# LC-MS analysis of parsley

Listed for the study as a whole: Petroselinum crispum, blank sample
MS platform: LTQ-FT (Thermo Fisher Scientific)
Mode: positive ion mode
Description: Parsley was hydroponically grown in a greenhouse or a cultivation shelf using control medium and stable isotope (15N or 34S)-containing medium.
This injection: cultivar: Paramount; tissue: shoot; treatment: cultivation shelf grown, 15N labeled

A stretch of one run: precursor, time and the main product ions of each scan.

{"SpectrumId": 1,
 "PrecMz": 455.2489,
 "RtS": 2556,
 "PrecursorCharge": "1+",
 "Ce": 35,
 "peaks": {"160.893": 13, "207.123": 9, "291.219": 10, "293.221": 25, "333.258": 11, "411.233": 28, "419.311": 15, "436.742": 48, "437.343": 100, "446.083": 19}}

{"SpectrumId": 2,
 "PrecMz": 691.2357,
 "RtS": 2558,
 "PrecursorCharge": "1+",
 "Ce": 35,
 "peaks": {"271.133": 100, "272.123": 12, "289.191": 20, "385.200": 12, "403.237": 14, "421.242": 57, "422.294": 7, "541.271": 23, "559.319": 32, "560.308": 8}}

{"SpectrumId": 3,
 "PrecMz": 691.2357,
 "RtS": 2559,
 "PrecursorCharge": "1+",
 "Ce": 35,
 "peaks": {"271.134": 100, "272.120": 64, "289.086": 19, "290.232": 13, "403.228": 13, "404.311": 13, "421.207": 46, "422.275": 49, "542.271": 35, "560.252": 39}}

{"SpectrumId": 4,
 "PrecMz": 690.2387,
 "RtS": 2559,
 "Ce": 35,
 "peaks": {"270.157": 86, "271.159": 100, "289.239": 24, "384.279": 18, "420.284": 40, "421.302": 41, "540.333": 31, "541.336": 29, "558.307": 38, "559.351": 39}}

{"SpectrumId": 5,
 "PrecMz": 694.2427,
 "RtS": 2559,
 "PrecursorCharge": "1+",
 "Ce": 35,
 "peaks": {"271.170": 100, "272.119": 74, "273.157": 56, "289.229": 22, "404.276": 22, "421.246": 36, "422.270": 48, "423.301": 58, "543.279": 44, "561.303": 47}}

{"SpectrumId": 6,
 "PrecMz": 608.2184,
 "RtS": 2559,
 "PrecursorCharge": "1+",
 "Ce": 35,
 "peaks": {"205.046": 44, "247.122": 51, "289.216": 40, "393.128": 28, "410.873": 20, "429.146": 31, "459.160": 19, "589.333": 66, "590.386": 26, "591.228": 100}}

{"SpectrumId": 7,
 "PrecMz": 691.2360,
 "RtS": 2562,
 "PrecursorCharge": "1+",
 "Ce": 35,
 "peaks": {"271.118": 100, "272.165": 72, "289.129": 26, "290.196": 14, "386.223": 15, "403.258": 13, "421.208": 37, "422.271": 55, "542.269": 30, "560.297": 35}}

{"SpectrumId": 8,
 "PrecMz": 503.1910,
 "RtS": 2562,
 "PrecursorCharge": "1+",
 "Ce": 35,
 "peaks": {"161.031": 12, "311.244": 34, "323.136": 91, "341.243": 22, "371.259": 30, "437.208": 10, "457.422": 16, "471.390": 10, "484.743": 60, "485.432": 100}}

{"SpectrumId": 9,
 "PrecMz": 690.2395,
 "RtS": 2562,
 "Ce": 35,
 "peaks": {"270.147": 100, "271.235": 69, "288.271": 29, "384.239": 22, "420.266": 76, "421.243": 22, "540.278": 40, "541.301": 22, "558.394": 46, "559.342": 21}}

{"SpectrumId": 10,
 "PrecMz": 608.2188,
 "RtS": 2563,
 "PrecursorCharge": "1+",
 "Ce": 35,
 "peaks": {"205.150": 23, "247.139": 40, "271.131": 22, "289.127": 24, "393.013": 60, "410.933": 24, "428.782": 35, "459.195": 30, "589.477": 100, "591.342": 51}}

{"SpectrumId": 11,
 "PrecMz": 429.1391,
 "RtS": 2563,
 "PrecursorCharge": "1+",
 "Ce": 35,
 "peaks": {"205.059": 24, "247.103": 27, "267.142": 18, "271.149": 13, "289.087": 27, "307.167": 23, "375.012": 19, "393.129": 46, "410.371": 30, "411.265": 100}}

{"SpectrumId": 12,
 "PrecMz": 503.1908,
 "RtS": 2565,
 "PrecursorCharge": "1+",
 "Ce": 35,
 "peaks": {"161.056": 8, "175.075": 8, "217.107": 5, "291.173": 10, "311.156": 40, "323.120": 100, "341.197": 25, "485.168": 11}}
